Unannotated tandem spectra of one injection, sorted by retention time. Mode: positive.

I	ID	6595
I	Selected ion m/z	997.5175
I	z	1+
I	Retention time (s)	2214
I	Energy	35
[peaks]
(524.2458, 8)
(552.4143, 6)
(569.3964, 56)
(570.5176, 10)
(656.4191, 44)
(657.4531, 9)
(752.4034, 9)
(760.3240, 4)
(785.3875, 9)
(847.4956, 19)
(848.5321, 6)
(865.5348, 100)
(866.5190, 30)
(979.5720, 11)
(980.4729, 13)
(981.5549, 4)

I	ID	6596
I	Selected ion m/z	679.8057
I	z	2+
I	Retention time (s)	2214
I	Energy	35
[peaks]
(316.1470, 7)
(527.3189, 14)
(565.3347, 5)
(622.2982, 31)
(662.1080, 9)
(737.3687, 29)
(794.5151, 7)
(832.4257, 29)
(1025.4026, 6)
(1026.4764, 5)
(1043.4874, 100)

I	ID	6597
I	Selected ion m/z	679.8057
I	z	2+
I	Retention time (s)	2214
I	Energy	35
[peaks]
(316.1176, 11)
(527.2281, 16)
(565.3506, 9)
(604.4227, 5)
(622.2853, 28)
(662.5862, 5)
(670.9614, 6)
(737.3851, 31)
(738.4341, 6)
(794.3218, 9)
(832.4219, 33)
(1025.4926, 6)
(1043.4722, 100)
(1044.6504, 16)

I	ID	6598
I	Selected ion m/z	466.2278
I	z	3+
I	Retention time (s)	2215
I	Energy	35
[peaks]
(454.9572, 13)
(585.5217, 100)
(642.0790, 5)
(647.1263, 12)

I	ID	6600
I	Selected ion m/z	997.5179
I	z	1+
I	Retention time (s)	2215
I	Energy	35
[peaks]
(524.3477, 8)
(552.3491, 6)
(569.4600, 57)
(656.3846, 42)
(734.4236, 6)
(752.4918, 8)
(785.3085, 8)
(847.5927, 24)
(865.4602, 100)
(979.5175, 13)
(980.5269, 8)

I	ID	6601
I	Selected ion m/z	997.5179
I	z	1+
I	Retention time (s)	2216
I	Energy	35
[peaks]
(524.4915, 8)
(552.3441, 9)
(569.3774, 60)
(570.4938, 13)
(656.4019, 43)
(657.3802, 10)
(752.4371, 8)
(785.4305, 11)
(847.4780, 20)
(848.4633, 11)
(865.5243, 100)
(866.5237, 36)
(979.5442, 11)
(980.4795, 13)
(981.6025, 5)

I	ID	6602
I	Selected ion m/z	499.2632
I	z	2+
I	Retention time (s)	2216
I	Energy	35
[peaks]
(246.0395, 6)
(342.0308, 5)
(429.2302, 41)
(433.2573, 4)
(472.3113, 6)
(481.5692, 6)
(490.2870, 15)
(526.3584, 5)
(569.3809, 73)
(656.4670, 13)
(752.4597, 35)
(785.2964, 6)
(847.4583, 8)
(865.4810, 100)

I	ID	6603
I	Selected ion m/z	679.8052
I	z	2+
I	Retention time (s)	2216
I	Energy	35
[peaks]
(316.1862, 12)
(527.2733, 23)
(565.3586, 9)
(604.3047, 4)
(622.2947, 39)
(662.4372, 7)
(671.0161, 8)
(737.3669, 39)
(738.4889, 5)
(794.4636, 11)
(832.4207, 37)
(1025.5239, 11)
(1026.5317, 9)
(1043.4827, 100)
(1044.5253, 20)

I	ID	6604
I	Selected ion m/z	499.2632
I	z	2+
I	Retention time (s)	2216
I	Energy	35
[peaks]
(213.0657, 6)
(246.1897, 10)
(342.1180, 6)
(429.2347, 46)
(430.3387, 6)
(472.3594, 7)
(481.5840, 4)
(490.4582, 22)
(526.4165, 6)
(569.3903, 78)
(570.3505, 14)
(656.4014, 16)
(752.4155, 38)
(753.4409, 10)
(785.3922, 7)
(847.6137, 6)
(865.4988, 100)
(866.4843, 36)

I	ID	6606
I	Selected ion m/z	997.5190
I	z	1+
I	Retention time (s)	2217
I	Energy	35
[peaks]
(524.3304, 8)
(552.2805, 8)
(569.3666, 57)
(570.4680, 11)
(656.4098, 45)
(657.3685, 9)
(734.2701, 4)
(752.3978, 8)
(785.3842, 10)
(847.4661, 20)
(848.5522, 7)
(865.5002, 100)
(866.5782, 35)
(979.4812, 7)
(980.4888, 13)

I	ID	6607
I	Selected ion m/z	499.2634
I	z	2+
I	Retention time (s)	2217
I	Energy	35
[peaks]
(212.8996, 6)
(246.1556, 10)
(342.2161, 4)
(429.2150, 36)
(472.3486, 7)
(490.1581, 14)
(569.4476, 75)
(656.3907, 12)
(752.4045, 36)
(785.4134, 5)
(847.5625, 6)
(865.4719, 100)

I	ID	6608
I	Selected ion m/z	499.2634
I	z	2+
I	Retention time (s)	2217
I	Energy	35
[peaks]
(212.9960, 4)
(246.1087, 8)
(342.2168, 5)
(429.1768, 50)
(430.3138, 7)
(433.3591, 4)
(472.1695, 9)
(490.1953, 9)
(490.8404, 8)
(526.2056, 9)
(569.3553, 65)
(570.4619, 20)
(656.4100, 13)
(752.4554, 38)
(753.4881, 13)
(785.3313, 6)
(865.5134, 100)
(866.5427, 35)

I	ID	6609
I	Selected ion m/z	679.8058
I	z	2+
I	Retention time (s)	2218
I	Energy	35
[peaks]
(316.0307, 13)
(527.2554, 26)
(528.2910, 10)
(622.2979, 41)
(623.2866, 17)
(662.1675, 9)
(662.9230, 8)
(671.1224, 13)
(737.4045, 40)
(738.3947, 24)
(832.4706, 42)
(833.4279, 31)
(1025.9243, 9)
(1026.5762, 8)
(1027.5457, 8)
(1043.4705, 100)
(1044.4983, 98)
(1045.5819, 9)

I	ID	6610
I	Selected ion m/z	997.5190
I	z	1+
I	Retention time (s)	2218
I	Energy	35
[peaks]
(525.4364, 6)
(553.1771, 6)
(569.3284, 32)
(570.3784, 42)
(571.5087, 23)
(656.4077, 21)
(657.4459, 34)
(658.4847, 21)
(753.4569, 11)
(754.6439, 10)
(786.3920, 9)
(848.5073, 22)
(849.5172, 14)
(865.8210, 21)
(866.6150, 78)
(867.5675, 100)
(981.4749, 15)
(982.6421, 12)

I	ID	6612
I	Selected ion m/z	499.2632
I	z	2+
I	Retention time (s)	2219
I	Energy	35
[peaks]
(213.0099, 5)
(246.1255, 6)
(429.2899, 36)
(472.3656, 7)
(490.2862, 13)
(526.3952, 5)
(569.4288, 71)
(656.5140, 14)
(752.3937, 34)
(847.4531, 7)
(865.5107, 100)

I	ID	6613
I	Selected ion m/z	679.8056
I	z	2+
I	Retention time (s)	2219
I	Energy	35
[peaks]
(316.0179, 16)
(527.2371, 12)
(528.2962, 11)
(565.3135, 6)
(622.2527, 35)
(623.2165, 19)
(662.2071, 8)
(671.2162, 13)
(737.3716, 28)
(738.3900, 28)
(794.5654, 9)
(795.5200, 6)
(832.4462, 28)
(833.5844, 25)
(1026.5349, 13)
(1043.4768, 59)
(1044.5552, 100)
(1045.6467, 15)

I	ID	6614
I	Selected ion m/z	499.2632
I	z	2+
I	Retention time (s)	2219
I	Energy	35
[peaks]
(213.0387, 5)
(246.1395, 6)
(342.2275, 7)
(429.2022, 43)
(433.2226, 5)
(472.3041, 6)
(490.2954, 9)
(490.9655, 6)
(526.3435, 7)
(569.3572, 68)
(570.4960, 17)
(656.3934, 13)
(752.3611, 33)
(753.3670, 12)
(785.3699, 7)
(847.5823, 5)
(865.4732, 100)
(866.4856, 30)

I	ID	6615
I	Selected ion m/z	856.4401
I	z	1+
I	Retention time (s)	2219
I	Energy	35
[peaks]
(496.3792, 6)
(610.3685, 12)
(643.3734, 100)
(692.4697, 5)
(709.4077, 18)

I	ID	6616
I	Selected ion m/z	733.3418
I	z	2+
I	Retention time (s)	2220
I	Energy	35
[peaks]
(444.3652, 46)
(649.2288, 6)
(652.2431, 13)
(658.2869, 64)
(667.3751, 30)
(672.3969, 7)
(715.0640, 6)
(718.3257, 6)
(787.1237, 7)
(850.6630, 11)
(860.4890, 15)
(909.2561, 7)
(917.5617, 8)
(928.1299, 7)
(1004.6385, 8)
(1022.5230, 100)
(1315.6766, 7)
(1333.4230, 9)

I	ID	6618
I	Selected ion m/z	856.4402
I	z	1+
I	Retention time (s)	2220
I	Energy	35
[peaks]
(496.3090, 5)
(610.3518, 9)
(643.3544, 100)
(692.2774, 5)
(709.5008, 17)

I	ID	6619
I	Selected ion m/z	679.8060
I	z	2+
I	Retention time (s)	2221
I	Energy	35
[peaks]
(316.0955, 17)
(527.1814, 20)
(528.2708, 8)
(565.1629, 7)
(622.2498, 34)
(623.3199, 17)
(662.2964, 9)
(663.0353, 11)
(671.0748, 14)
(737.3642, 33)
(738.4554, 26)
(794.4545, 6)
(832.5077, 26)
(833.4379, 27)
(1026.6158, 9)
(1043.5271, 77)
(1044.5226, 100)
(1045.6328, 16)

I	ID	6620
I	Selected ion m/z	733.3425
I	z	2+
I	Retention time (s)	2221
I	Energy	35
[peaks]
(444.4020, 41)
(586.2075, 6)
(643.5283, 7)
(649.4785, 4)
(652.4189, 14)
(658.3998, 29)
(667.4016, 19)
(684.8115, 5)
(715.3856, 13)
(718.9654, 11)
(723.8545, 16)
(842.1873, 6)
(860.3738, 17)
(863.2914, 5)
(1004.3598, 5)
(1022.4033, 100)
(1220.6234, 6)
(1333.7924, 10)

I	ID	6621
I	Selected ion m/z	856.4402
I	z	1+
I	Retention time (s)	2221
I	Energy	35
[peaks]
(397.2498, 5)
(496.4398, 5)
(610.4425, 10)
(643.3575, 100)
(644.3840, 52)
(692.5739, 5)
(709.4286, 18)
(710.4920, 10)

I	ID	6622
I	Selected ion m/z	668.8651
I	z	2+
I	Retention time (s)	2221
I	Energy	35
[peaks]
(506.0032, 14)
(546.3383, 36)
(589.0120, 37)
(594.3030, 21)
(602.9416, 100)
(614.5306, 26)
(622.5975, 15)
(636.1656, 21)
(656.5707, 14)
(657.4272, 14)
(711.3210, 21)
(754.6197, 16)
(831.2807, 31)
(879.9422, 16)
(882.6415, 14)
(907.4680, 18)
(978.6996, 19)
(1091.6244, 86)

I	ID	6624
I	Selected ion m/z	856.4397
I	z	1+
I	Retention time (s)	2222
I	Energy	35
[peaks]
(496.3619, 5)
(610.4509, 12)
(643.3846, 100)
(692.5302, 5)
(709.4032, 20)

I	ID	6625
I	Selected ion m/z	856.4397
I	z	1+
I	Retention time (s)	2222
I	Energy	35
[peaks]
(610.4608, 13)
(643.3761, 100)
(644.4756, 36)
(692.3326, 6)
(709.4356, 14)
(710.4855, 8)

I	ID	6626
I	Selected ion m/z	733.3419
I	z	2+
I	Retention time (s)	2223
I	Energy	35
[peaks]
(444.3144, 41)
(645.9313, 13)
(652.1873, 11)
(658.4139, 49)
(667.4171, 58)
(678.5616, 12)
(705.1920, 11)
(713.9484, 10)
(715.0711, 34)
(719.2213, 21)
(719.8918, 10)
(721.4219, 12)
(860.6037, 21)
(864.6942, 10)
(875.7595, 12)
(904.0139, 15)
(1022.4590, 100)
(1333.4427, 12)

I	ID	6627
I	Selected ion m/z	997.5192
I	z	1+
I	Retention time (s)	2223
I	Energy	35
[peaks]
(569.2684, 30)
(570.3357, 44)
(571.3881, 26)
(656.4138, 11)
(657.4567, 30)
(658.4631, 26)
(786.7163, 13)
(849.5499, 30)
(865.6263, 12)
(866.7596, 58)
(867.5526, 100)
(875.9871, 11)
(890.8014, 22)
(908.9226, 8)
(927.1509, 13)
(967.6488, 8)
(981.3220, 33)
(982.5787, 10)

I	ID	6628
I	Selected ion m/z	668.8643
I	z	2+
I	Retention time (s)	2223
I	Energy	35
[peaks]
(505.9327, 17)
(546.3726, 21)
(583.3078, 26)
(588.8841, 26)
(602.8911, 100)
(624.2451, 31)
(626.5152, 21)
(644.4938, 37)
(656.8746, 14)
(659.7807, 14)
(711.2447, 21)
(741.7690, 20)
(754.3521, 19)
(817.3297, 19)
(879.2333, 18)
(907.8504, 28)
(978.7137, 17)
(1091.6412, 56)

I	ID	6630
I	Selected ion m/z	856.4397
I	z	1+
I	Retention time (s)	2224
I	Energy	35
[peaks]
(497.2906, 4)
(610.3500, 12)
(611.3076, 4)
(643.3991, 100)
(644.3568, 55)
(692.2623, 6)
(709.4479, 18)
(710.4400, 9)

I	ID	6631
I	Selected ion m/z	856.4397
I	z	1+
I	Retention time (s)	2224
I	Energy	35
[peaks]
(497.2864, 5)
(610.5648, 5)
(611.3796, 11)
(643.3837, 35)
(644.4106, 100)
(645.4069, 28)
(693.3781, 5)
(710.4413, 23)
(711.5162, 7)

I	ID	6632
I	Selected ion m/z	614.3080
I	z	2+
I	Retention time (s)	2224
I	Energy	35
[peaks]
(263.3343, 6)
(330.2252, 14)
(461.2662, 4)
(462.3123, 35)
(491.5704, 8)
(575.2042, 30)
(596.1078, 11)
(600.5102, 9)
(601.7910, 5)
(604.8113, 6)
(653.3920, 20)
(731.3052, 4)
(766.4241, 100)
(898.4649, 23)
(963.0528, 11)
(963.7486, 7)
(982.6900, 7)
(1081.6604, 8)

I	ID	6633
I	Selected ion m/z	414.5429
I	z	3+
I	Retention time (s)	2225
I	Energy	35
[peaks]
(245.0034, 10)
(378.7227, 5)
(397.0766, 4)
(402.9208, 17)
(404.9514, 4)
(434.5731, 4)
(442.7992, 9)
(490.6425, 6)
(499.5118, 100)

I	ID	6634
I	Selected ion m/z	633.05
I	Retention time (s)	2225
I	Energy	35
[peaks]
(548.0852, 41)
(550.8710, 8)
(558.3619, 9)
(562.5898, 6)
(567.1137, 23)
(571.7188, 11)
(579.0359, 17)
(583.7039, 28)
(588.2255, 45)
(592.4911, 23)
(593.1306, 7)
(607.7874, 13)
(610.6915, 18)
(612.2139, 7)
(614.7593, 13)
(615.3671, 37)
(619.6221, 100)
(621.2631, 8)

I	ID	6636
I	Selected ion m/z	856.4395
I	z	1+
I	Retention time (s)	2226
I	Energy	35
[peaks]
(497.3626, 5)
(611.4213, 10)
(643.3842, 34)
(644.3936, 100)
(645.5038, 33)
(693.4934, 5)
(709.6314, 5)
(710.4588, 18)
(711.5035, 6)

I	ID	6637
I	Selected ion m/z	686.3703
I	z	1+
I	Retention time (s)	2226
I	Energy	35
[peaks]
(444.2710, 100)
(508.2181, 5)
(518.2354, 48)
(536.2681, 88)
(554.3246, 36)
(668.1765, 22)
(673.1703, 4)
(676.9701, 9)

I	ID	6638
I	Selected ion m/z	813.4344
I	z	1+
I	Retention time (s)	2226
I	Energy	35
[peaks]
(312.1702, 4)
(496.4116, 5)
(528.3174, 66)
(569.3522, 9)
(579.2848, 24)
(597.2964, 100)
(627.6573, 11)
(698.2311, 14)
(705.7018, 8)
(730.4927, 4)
(731.4614, 26)
(741.3137, 12)
(745.4231, 7)
(777.9937, 5)
(789.1104, 6)
(790.1953, 11)
(795.2449, 7)
(798.0129, 5)

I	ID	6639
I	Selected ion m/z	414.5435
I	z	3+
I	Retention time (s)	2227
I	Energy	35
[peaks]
(217.1306, 8)
(245.0130, 19)
(379.0872, 8)
(389.1883, 4)
(402.8623, 18)
(405.0008, 5)
(434.2469, 6)
(442.8073, 12)
(443.4139, 5)
(490.3817, 7)
(499.5436, 100)
(711.5279, 5)

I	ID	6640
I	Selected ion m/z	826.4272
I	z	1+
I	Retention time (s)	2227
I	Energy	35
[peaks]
(405.2609, 13)
(422.2527, 19)
(502.3112, 100)
(507.4080, 15)
(535.4766, 25)
(592.4736, 23)
(616.3823, 48)
(661.3471, 21)
(662.4116, 13)
(679.6277, 25)
(713.4744, 40)
(717.4739, 13)
(718.0852, 12)
(766.8222, 14)
(786.1004, 15)
(808.4808, 97)
(809.5617, 18)
(813.2016, 15)

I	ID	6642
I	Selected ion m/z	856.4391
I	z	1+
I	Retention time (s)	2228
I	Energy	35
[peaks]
(497.3557, 6)
(610.6216, 6)
(611.4254, 10)
(612.4852, 7)
(643.4194, 33)
(644.3622, 100)
(645.4726, 50)
(693.4118, 8)
(694.5450, 5)
(709.5663, 4)
(710.4523, 18)
(711.4719, 7)

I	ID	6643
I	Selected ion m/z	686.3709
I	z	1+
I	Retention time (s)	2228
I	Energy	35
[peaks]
(444.2519, 95)
(508.2926, 6)
(518.2958, 52)
(536.2369, 100)
(554.3742, 31)
(668.3221, 18)

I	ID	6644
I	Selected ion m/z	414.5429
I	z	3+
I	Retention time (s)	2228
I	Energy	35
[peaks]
(217.1346, 7)
(245.0634, 14)
(378.8260, 8)
(402.8394, 18)
(404.9298, 6)
(442.8033, 8)
(443.4146, 6)
(490.5184, 12)
(499.5552, 100)
(711.4556, 6)

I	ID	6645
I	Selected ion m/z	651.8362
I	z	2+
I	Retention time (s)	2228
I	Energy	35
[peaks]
(244.1402, 25)
(440.2194, 8)
(561.8357, 24)
(570.8715, 23)
(597.1296, 5)
(601.7966, 4)
(606.3245, 8)
(629.8063, 4)
(633.5167, 10)
(634.5881, 5)
(637.8143, 6)
(735.7985, 5)
(807.9755, 6)
(863.4953, 12)
(879.5756, 8)
(897.4725, 19)
(1041.5759, 14)
(1059.4967, 100)

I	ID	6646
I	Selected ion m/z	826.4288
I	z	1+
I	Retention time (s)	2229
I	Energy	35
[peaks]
(422.3622, 20)
(502.3305, 100)
(507.4579, 14)
(535.2599, 44)
(592.4402, 17)
(598.4480, 24)
(616.3900, 44)
(644.4780, 14)
(661.3981, 29)
(679.4593, 35)
(713.4645, 31)
(717.8994, 13)
(771.5250, 14)
(779.7996, 13)
(805.2601, 12)
(808.5506, 80)
(809.3378, 15)
(812.8536, 22)

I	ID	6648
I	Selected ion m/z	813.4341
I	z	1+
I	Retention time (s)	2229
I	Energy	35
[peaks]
(496.3666, 7)
(510.4277, 5)
(528.3021, 73)
(569.4333, 4)
(579.4189, 23)
(597.3317, 100)
(627.3984, 5)
(731.3796, 5)
(741.3474, 10)
(795.3846, 8)
(801.2816, 6)

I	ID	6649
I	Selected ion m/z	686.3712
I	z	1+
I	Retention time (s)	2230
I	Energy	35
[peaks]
(294.1465, 4)
(427.2286, 5)
(444.3517, 100)
(490.1477, 4)
(508.3027, 7)
(518.2630, 45)
(536.3062, 92)
(554.2772, 35)
(668.2217, 27)
(677.4585, 7)

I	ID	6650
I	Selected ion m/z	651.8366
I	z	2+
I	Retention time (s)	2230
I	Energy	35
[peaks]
(244.1403, 31)
(561.8575, 26)
(570.2325, 10)
(570.8469, 23)
(571.7070, 6)
(606.4600, 6)
(633.8888, 6)
(637.1728, 11)
(639.0079, 6)
(786.1530, 6)
(813.5709, 8)
(845.6224, 5)
(863.4980, 14)
(879.4147, 12)
(897.4631, 24)
(1041.5388, 15)
(1058.9187, 8)
(1059.5466, 100)

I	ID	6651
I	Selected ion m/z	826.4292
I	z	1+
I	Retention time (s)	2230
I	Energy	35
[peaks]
(325.1786, 15)
(381.2028, 11)
(405.2110, 17)
(422.0659, 11)
(502.3763, 100)
(507.4875, 31)
(518.5215, 13)
(535.3917, 33)
(575.0837, 12)
(592.1483, 25)
(598.3338, 16)
(616.2629, 58)
(644.4356, 17)
(661.4092, 40)
(679.4785, 18)
(713.4039, 59)
(808.4545, 63)
(809.5176, 14)

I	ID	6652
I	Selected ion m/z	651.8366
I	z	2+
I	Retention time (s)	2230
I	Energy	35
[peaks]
(244.1097, 32)
(440.2937, 7)
(561.9865, 20)
(570.9361, 47)
(843.4933, 4)
(863.4968, 9)
(879.4744, 11)
(897.5143, 28)
(898.5867, 4)
(1041.5090, 19)
(1059.5267, 100)
(1060.5448, 19)

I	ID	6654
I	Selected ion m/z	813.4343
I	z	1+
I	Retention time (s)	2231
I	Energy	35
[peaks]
(496.3049, 8)
(528.3311, 72)
(569.3068, 4)
(579.4894, 17)
(597.3639, 100)
(731.3517, 5)
(795.3559, 9)

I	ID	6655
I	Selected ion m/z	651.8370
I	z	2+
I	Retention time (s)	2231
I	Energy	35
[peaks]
(244.1954, 20)
(440.3357, 8)
(489.8671, 5)
(561.7964, 23)
(570.8144, 29)
(592.8629, 4)
(633.3351, 17)
(637.4932, 9)
(642.2888, 4)
(807.9567, 10)
(813.8619, 9)
(863.3959, 15)
(879.5638, 7)
(897.6287, 17)
(1041.6882, 29)
(1059.4946, 100)

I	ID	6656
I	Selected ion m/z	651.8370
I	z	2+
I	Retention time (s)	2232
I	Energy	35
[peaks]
(244.1039, 36)
(440.2084, 12)
(561.9417, 22)
(570.9161, 42)
(572.0609, 4)
(634.1145, 4)
(642.8683, 5)
(843.5110, 7)
(863.4707, 17)
(864.4149, 5)
(879.5620, 9)
(897.4654, 23)
(898.5832, 5)
(1041.6167, 26)
(1042.5764, 10)
(1059.5266, 100)
(1060.5331, 26)

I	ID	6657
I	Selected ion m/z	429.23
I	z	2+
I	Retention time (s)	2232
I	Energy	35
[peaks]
(148.0116, 10)
(186.1318, 7)
(214.0050, 16)
(247.1870, 7)
(360.2387, 5)
(497.2596, 9)
(610.3552, 22)
(611.4715, 6)
(643.3612, 49)
(644.4319, 10)
(709.4186, 100)
(710.4468, 27)

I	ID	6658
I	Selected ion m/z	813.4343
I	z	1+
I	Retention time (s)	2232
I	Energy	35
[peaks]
(318.2594, 8)
(496.3948, 12)
(510.3360, 4)
(528.3435, 63)
(529.3212, 18)
(579.3632, 16)
(580.4682, 7)
(597.3570, 100)
(598.4567, 29)
(627.3735, 5)
(731.7281, 9)
(736.0269, 4)
(796.3270, 13)

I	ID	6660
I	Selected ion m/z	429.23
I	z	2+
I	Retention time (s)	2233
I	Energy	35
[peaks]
(147.9448, 12)
(186.0842, 8)
(214.0448, 19)
(247.1635, 11)
(355.3691, 10)
(360.2239, 9)
(419.7353, 9)
(497.3387, 14)
(610.3699, 30)
(611.4307, 8)
(643.3969, 57)
(644.4796, 14)
(692.3848, 4)
(709.4378, 100)
(710.4829, 25)

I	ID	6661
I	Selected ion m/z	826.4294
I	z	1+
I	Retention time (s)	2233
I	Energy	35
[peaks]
(325.2451, 20)
(502.3047, 100)
(503.4001, 31)
(507.5492, 19)
(518.4242, 13)
(535.3823, 30)
(536.5117, 19)
(592.2941, 27)
(599.4558, 22)
(616.3559, 58)
(617.4764, 15)
(661.3248, 26)
(662.3388, 22)
(679.4248, 32)
(713.4475, 50)
(714.3840, 20)
(808.4700, 81)
(809.5269, 38)

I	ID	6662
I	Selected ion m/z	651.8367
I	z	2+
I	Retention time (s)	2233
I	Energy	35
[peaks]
(244.1663, 28)
(440.2589, 8)
(562.0168, 24)
(570.9478, 36)
(633.7830, 5)
(863.4122, 10)
(879.4998, 10)
(897.5082, 23)
(898.5298, 6)
(1041.5039, 22)
(1042.6360, 7)
(1059.5634, 100)
(1060.6808, 27)

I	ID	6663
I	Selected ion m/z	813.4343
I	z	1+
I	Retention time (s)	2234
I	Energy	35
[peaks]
(312.0845, 5)
(496.3137, 5)
(528.3344, 70)
(529.4088, 20)
(569.4597, 5)
(579.3753, 23)
(580.3931, 7)
(597.3500, 100)
(598.4113, 30)
(627.4640, 6)
(795.5742, 7)

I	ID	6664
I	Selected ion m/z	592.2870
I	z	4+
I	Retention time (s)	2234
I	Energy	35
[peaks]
(531.1175, 20)
(547.6086, 39)
(552.1187, 20)
(567.1840, 19)
(574.6194, 30)
(579.1408, 100)
(583.5388, 19)
(707.8123, 24)
(717.7761, 41)
(723.8356, 42)
(729.7374, 37)
(735.7664, 57)
(1910.5736, 13)
(1928.4763, 14)
(1938.1158, 7)
(1976.9677, 9)
(1985.0060, 34)
(1996.5492, 18)

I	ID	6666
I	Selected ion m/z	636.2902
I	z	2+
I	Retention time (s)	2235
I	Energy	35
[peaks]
(440.3375, 9)
(478.2177, 14)
(513.2989, 28)
(565.2231, 17)
(604.2921, 10)
(618.3300, 31)
(619.0230, 14)
(622.3050, 74)
(627.3849, 16)
(650.4585, 52)
(707.4963, 22)
(794.4705, 24)
(814.5104, 9)
(832.4648, 100)
(1025.4780, 12)
(1037.5371, 12)
(1043.5294, 10)
(1124.4722, 10)

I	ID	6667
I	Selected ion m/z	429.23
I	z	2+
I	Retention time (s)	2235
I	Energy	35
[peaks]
(148.0371, 10)
(186.0250, 7)
(213.9692, 14)
(247.1682, 7)
(355.4131, 4)
(360.1778, 6)
(497.1781, 9)
(610.3602, 25)
(611.4581, 5)
(643.3643, 50)
(644.4096, 14)
(709.4129, 100)
(710.3825, 29)

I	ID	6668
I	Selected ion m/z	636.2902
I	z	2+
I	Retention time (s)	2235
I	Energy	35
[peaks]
(440.2317, 26)
(478.1824, 16)
(513.5563, 40)
(565.2487, 29)
(604.2331, 11)
(618.5748, 35)
(622.3044, 84)
(623.3481, 17)
(627.2949, 31)
(650.3618, 52)
(651.5144, 14)
(707.4360, 18)
(794.4376, 27)
(832.4514, 100)
(833.4535, 23)
(1026.4991, 10)
(1037.4957, 14)
(1124.5813, 11)

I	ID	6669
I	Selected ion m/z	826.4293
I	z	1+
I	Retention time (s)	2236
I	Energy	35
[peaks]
(325.2263, 10)
(405.1530, 10)
(502.3527, 100)
(503.4438, 22)
(507.4857, 16)
(535.3450, 48)
(575.4016, 13)
(592.4423, 21)
(598.0897, 15)
(616.3013, 53)
(617.4106, 18)
(661.3909, 26)
(662.4767, 11)
(679.3943, 20)
(713.3799, 47)
(808.5264, 67)
(809.4987, 42)
(810.3906, 10)

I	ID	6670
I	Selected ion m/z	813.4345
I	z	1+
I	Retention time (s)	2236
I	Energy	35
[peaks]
(312.2619, 11)
(318.2272, 4)
(496.4744, 4)
(528.3453, 74)
(529.4232, 20)
(569.4341, 4)
(579.3141, 19)
(580.3126, 9)
(597.3596, 100)
(598.4232, 50)
(627.3614, 8)
(795.3051, 7)

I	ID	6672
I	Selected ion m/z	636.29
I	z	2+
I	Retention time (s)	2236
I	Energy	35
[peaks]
(422.3860, 9)
(440.0863, 22)
(478.2692, 12)
(513.3093, 28)
(565.2891, 17)
(604.2638, 13)
(618.2277, 10)
(618.8823, 14)
(622.2792, 72)
(627.2533, 13)
(650.4494, 47)
(707.4610, 21)
(794.4342, 25)
(832.4462, 100)
(1025.4557, 13)
(1026.5139, 9)
(1037.4366, 15)
(1124.4886, 12)

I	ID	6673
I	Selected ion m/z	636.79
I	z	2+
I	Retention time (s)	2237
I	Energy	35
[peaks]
(422.1653, 15)
(440.3091, 22)
(478.2853, 20)
(513.2994, 28)
(514.0104, 14)
(565.3602, 22)
(619.0555, 22)
(622.2921, 86)
(623.3412, 18)
(627.5260, 50)
(650.3923, 47)
(707.4305, 22)
(794.4413, 25)
(832.4309, 100)
(833.6415, 30)
(1025.6862, 10)
(1026.7048, 14)
(1043.5903, 10)

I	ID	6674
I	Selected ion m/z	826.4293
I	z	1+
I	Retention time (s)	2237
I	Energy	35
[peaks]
(325.1889, 15)
(405.2754, 11)
(422.2145, 13)
(502.3086, 100)
(503.3458, 23)
(507.3261, 21)
(535.2698, 38)
(575.3050, 11)
(592.4255, 29)
(616.3326, 71)
(617.4615, 18)
(661.4283, 30)
(662.5137, 20)
(679.4071, 23)
(713.3685, 39)
(714.4254, 16)
(808.5045, 68)
(809.5338, 59)

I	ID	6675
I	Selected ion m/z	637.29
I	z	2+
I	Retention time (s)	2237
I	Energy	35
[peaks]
(440.0671, 33)
(478.3026, 16)
(513.6634, 29)
(514.3492, 14)
(565.3397, 23)
(618.9120, 38)
(622.2524, 100)
(623.2609, 43)
(627.5609, 91)
(650.3551, 51)
(651.3618, 29)
(707.3827, 28)
(708.4831, 15)
(794.4584, 25)
(795.5123, 15)
(832.4603, 96)
(833.4363, 69)
(1026.4591, 20)

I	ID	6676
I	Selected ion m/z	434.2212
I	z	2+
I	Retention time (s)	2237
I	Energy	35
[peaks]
(263.1119, 38)
(264.1209, 4)
(312.7662, 5)
(321.2211, 11)
(321.8773, 6)
(360.9058, 14)
(411.4959, 18)
(425.3093, 16)
(605.3802, 100)
(606.4175, 25)
(720.5071, 5)

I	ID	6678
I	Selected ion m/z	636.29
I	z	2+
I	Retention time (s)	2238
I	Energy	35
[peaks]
(212.1274, 10)
(422.1857, 11)
(440.1359, 18)
(478.3480, 13)
(513.4174, 37)
(565.2180, 22)
(604.4031, 13)
(618.6365, 26)
(622.3000, 88)
(627.3195, 13)
(650.4416, 46)
(707.4979, 22)
(794.3913, 23)
(832.4140, 100)
(923.3757, 9)
(1025.5748, 10)
(1026.6040, 8)
(1124.5834, 10)

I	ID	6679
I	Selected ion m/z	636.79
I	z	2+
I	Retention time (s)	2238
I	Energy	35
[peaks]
(212.0919, 13)
(422.2738, 13)
(440.1263, 21)
(478.2053, 16)
(513.5424, 34)
(565.3528, 17)
(604.2298, 12)
(618.2595, 11)
(618.9637, 23)
(622.2803, 97)
(623.3409, 16)
(627.3405, 40)
(650.4069, 49)
(651.3858, 12)
(707.4280, 26)
(794.4180, 24)
(832.4079, 100)
(833.5104, 33)

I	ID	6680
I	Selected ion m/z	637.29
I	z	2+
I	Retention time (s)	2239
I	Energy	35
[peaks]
(440.2102, 26)
(478.2195, 21)
(513.6672, 42)
(565.2285, 26)
(618.7294, 29)
(619.4075, 32)
(622.2760, 100)
(623.3913, 52)
(627.5835, 87)
(650.3622, 54)
(651.3538, 36)
(707.4294, 26)
(708.4390, 20)
(794.4164, 24)
(795.4844, 26)
(832.4848, 93)
(833.4615, 88)
(1125.5061, 18)

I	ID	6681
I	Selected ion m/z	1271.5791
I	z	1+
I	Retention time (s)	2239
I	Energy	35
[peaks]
(832.5044, 34)
(923.4635, 6)
(1025.6161, 6)
(1026.5336, 7)
(1037.5546, 6)
(1043.4656, 100)
(1124.5774, 11)
(1253.5160, 18)
(1254.6165, 18)

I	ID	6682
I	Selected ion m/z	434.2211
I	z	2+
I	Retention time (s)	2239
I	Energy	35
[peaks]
(263.1008, 46)
(264.1721, 4)
(313.0283, 6)
(321.1876, 21)
(321.8406, 5)
(360.7345, 10)
(375.4579, 4)
(411.4648, 24)
(425.2672, 8)
(425.9472, 8)
(513.2914, 6)
(605.4262, 100)
(606.4063, 27)
(720.4515, 8)

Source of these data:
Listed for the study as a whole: food metagenome, blank sample
MS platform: LTQ-FT (Thermo Fisher Scientific)
Sample: food: Lactic acid bacteria beverages; organism: food metagenome
Title: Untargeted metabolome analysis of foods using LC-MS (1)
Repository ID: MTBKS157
